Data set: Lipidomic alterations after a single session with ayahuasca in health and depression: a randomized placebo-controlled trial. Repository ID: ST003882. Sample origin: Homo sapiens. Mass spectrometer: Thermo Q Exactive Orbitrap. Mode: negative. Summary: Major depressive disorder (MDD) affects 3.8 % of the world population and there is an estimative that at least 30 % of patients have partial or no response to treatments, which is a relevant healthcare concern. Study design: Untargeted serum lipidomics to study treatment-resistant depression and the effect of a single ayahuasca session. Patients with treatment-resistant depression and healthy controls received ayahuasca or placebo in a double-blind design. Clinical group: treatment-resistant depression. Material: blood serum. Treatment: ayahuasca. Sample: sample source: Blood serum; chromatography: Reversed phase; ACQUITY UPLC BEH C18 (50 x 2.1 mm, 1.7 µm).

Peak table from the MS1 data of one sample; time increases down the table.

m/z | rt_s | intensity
375.1661 | 564 | 1.5e5
245.1030 | 564 | 1.2e5
186.1136 | 564 | 1.2e5
457.2811 | 564 | 9.3e4
415.1976 | 565 | 1.5e5
267.2331 | 565 | 1.3e5
512.3298 | 565 | 1.1e5
137.0274 | 565 | 4.1e5
479.3743 | 565 | 2.1e5
579.5348 | 565 | 1.9e5
301.1657 | 565 | 1.7e5
156.9809 | 565 | 1.7e5
568.3528 | 565 | 1.7e5
359.2080 | 565 | 1.5e5
173.0817 | 565 | 1.5e5
231.0871 | 565 | 1.3e5
270.2522 | 565 | 1.2e5
159.9786 | 565 | 1.1e5
141.0110 | 566 | 2.9e5
870.6212 | 566 | 1.7e5
716.2882 | 566 | 1.1e5
301.0775 | 566 | 1.1e5
544.3211 | 567 | 8.8e4
421.2908 | 568 | 1.6e5
389.1818 | 568 | 1.3e5
149.0607 | 568 | 9.1e4
473.3840 | 568 | 2.4e5
803.2629 | 568 | 1.9e5
490.8730 | 568 | 1.6e5
336.9642 | 568 | 1.4e5
892.6066 | 569 | 3.5e5
221.0667 | 569 | 2.2e5
429.2130 | 569 | 1.7e5
503.2864 | 569 | 1.5e5
371.2076 | 569 | 1.5e5
301.1294 | 569 | 1.3e5
369.3011 | 569 | 1.3e5
216.9919 | 570 | 4.3e5
224.9928 | 570 | 2.3e5
465.0345 | 570 | 1.6e5
354.0135 | 570 | 1.3e5
219.9991 | 570 | 1.3e5
403.2333 | 570 | 1.3e5
387.3298 | 570 | 1.3e5
162.0197 | 570 | 1.2e5
159.1027 | 570 | 1.1e5
459.2609 | 570 | 1.6e5
243.1601 | 570 | 1.3e5
173.0455 | 570 | 1.3e5
496.3403 | 570 | 1.2e5
194.9280 | 570 | 1.1e5
157.0505 | 571 | 1.5e5
558.3026 | 571 | 1.4e5
429.2494 | 571 | 1.2e5
484.2646 | 571 | 1.1e5
215.1651 | 571 | 9.6e4
248.0800 | 572 | 1.7e5
294.1794 | 572 | 1.6e5
333.1554 | 572 | 1.3e5
313.2386 | 572 | 1.3e5
131.0713 | 572 | 1.2e5
227.0923 | 572 | 1.2e5
623.5618 | 573 | 1.4e5
327.1448 | 573 | 9.7e4
537.3891 | 573 | 2.0e5
217.0878 | 573 | 1.9e5
341.1962 | 573 | 1.6e5
201.0304 | 573 | 1.3e5
153.0920 | 573 | 1.3e5
213.0153 | 574 | 1.5e5
186.1135 | 574 | 1.4e5
221.9992 | 574 | 1.2e5
816.5750 | 574 | 1.2e5
204.0263 | 574 | 1.2e5
393.2676 | 574 | 1.2e5
920.6317 | 575 | 1.8e5
547.2953 | 575 | 1.4e5
363.0425 | 575 | 1.2e5
257.2396 | 575 | 1.2e5
305.1605 | 575 | 1.1e5
253.1445 | 575 | 1.0e5
155.1077 | 575 | 1.0e5
156.0050 | 575 | 1.0e5
532.9815 | 575 | 2.1e5
665.5832 | 575 | 1.6e5
285.2072 | 575 | 1.6e5
299.1861 | 575 | 1.2e5
216.9944 | 576 | 4.7e5
264.9461 | 576 | 1.9e5
801.2629 | 576 | 1.8e5
457.9985 | 576 | 1.7e5
287.9115 | 576 | 1.5e5
853.5889 | 577 | 2.2e5
209.9690 | 577 | 2.2e5
681.3014 | 577 | 1.8e5
690.5612 | 577 | 1.7e5
229.1443 | 577 | 1.6e5
603.3063 | 577 | 1.5e5
375.2024 | 577 | 1.3e5
842.5903 | 577 | 1.1e5
768.3152 | 577 | 1.1e5
593.3163 | 577 | 1.0e5
141.0225 | 578 | 2.7e5
203.0297 | 578 | 2.2e5
846.6216 | 578 | 1.7e5
123.9020 | 578 | 1.7e5
216.9199 | 578 | 1.7e5
614.9841 | 578 | 1.5e5
225.1134 | 578 | 1.5e5
182.9885 | 578 | 1.3e5
341.2335 | 578 | 1.3e5
457.2447 | 578 | 1.2e5
371.2076 | 578 | 1.1e5
242.1761 | 578 | 2.0e5
241.1807 | 578 | 1.5e5
259.1187 | 578 | 1.3e5
407.2653 | 578 | 1.3e5
408.8695 | 578 | 1.2e5
741.3348 | 578 | 1.1e5
383.2805 | 578 | 1.0e5
893.6104 | 579 | 2.4e5
767.2860 | 579 | 1.2e5
494.8982 | 579 | 1.2e5
280.9741 | 580 | 1.7e5
346.8783 | 580 | 1.2e5
597.2171 | 580 | 1.1e5
301.0776 | 580 | 1.5e5
168.0302 | 580 | 1.3e5
815.6278 | 580 | 1.3e5
475.2544 | 580 | 1.1e5
209.9341 | 580 | 1.0e5
141.0117 | 581 | 2.4e5
539.3248 | 581 | 2.4e5
245.9971 | 581 | 1.3e5
471.2908 | 582 | 2.2e5
417.3405 | 582 | 1.9e5
359.2075 | 582 | 1.3e5
853.5879 | 583 | 2.4e5
428.9150 | 583 | 1.7e5
148.9700 | 583 | 1.6e5
526.3308 | 583 | 1.4e5
239.1288 | 583 | 1.3e5
666.3168 | 583 | 1.3e5
356.9646 | 583 | 1.3e5
127.0401 | 583 | 1.2e5
155.1077 | 583 | 1.2e5
403.2334 | 583 | 1.1e5
275.1501 | 583 | 1.1e5
285.1345 | 583 | 1.1e5
301.0107 | 583 | 1.1e5
690.3645 | 583 | 1.0e5
309.0316 | 583 | 8.8e4
353.3423 | 583 | 3.0e5
467.2858 | 583 | 2.0e5
162.0196 | 583 | 1.6e5
300.2625 | 583 | 1.6e5
303.1448 | 583 | 1.4e5
269.0131 | 583 | 1.2e5
336.9097 | 584 | 1.5e5
257.0520 | 584 | 1.0e5
415.1972 | 584 | 9.8e4
159.9787 | 584 | 9.0e4
711.3035 | 584 | 9.0e4
200.1737 | 585 | 1.6e5
229.1442 | 585 | 1.5e5
287.9115 | 585 | 1.3e5
355.9778 | 585 | 1.3e5
127.0764 | 585 | 9.6e4
313.2386 | 586 | 1.3e5
149.0093 | 586 | 9.1e4
371.1709 | 586 | 1.4e5
229.0448 | 586 | 1.3e5
141.0920 | 586 | 9.4e4
593.3164 | 587 | 1.3e5
291.0076 | 587 | 1.1e5
127.9964 | 587 | 1.0e5
361.0118 | 588 | 1.3e5
153.0920 | 588 | 1.3e5
742.2980 | 588 | 1.1e5
209.0042 | 588 | 9.9e4
276.9313 | 589 | 1.4e5
846.6211 | 589 | 1.2e5
659.5497 | 589 | 9.2e4
341.2332 | 589 | 8.8e4
227.1290 | 590 | 1.4e5
453.3951 | 590 | 1.0e5
393.1707 | 590 | 8.3e4
169.0169 | 591 | 1.2e5
533.2948 | 591 | 8.4e4
216.9199 | 591 | 1.8e5
603.3054 | 591 | 1.7e5
298.2471 | 591 | 1.2e5
301.9804 | 591 | 1.1e5
403.2701 | 591 | 1.1e5
303.1814 | 591 | 9.4e4
225.1132 | 591 | 9.2e4
401.1814 | 591 | 8.2e4
141.0113 | 592 | 2.7e5
219.9990 | 592 | 1.0e5
415.1974 | 593 | 1.5e5
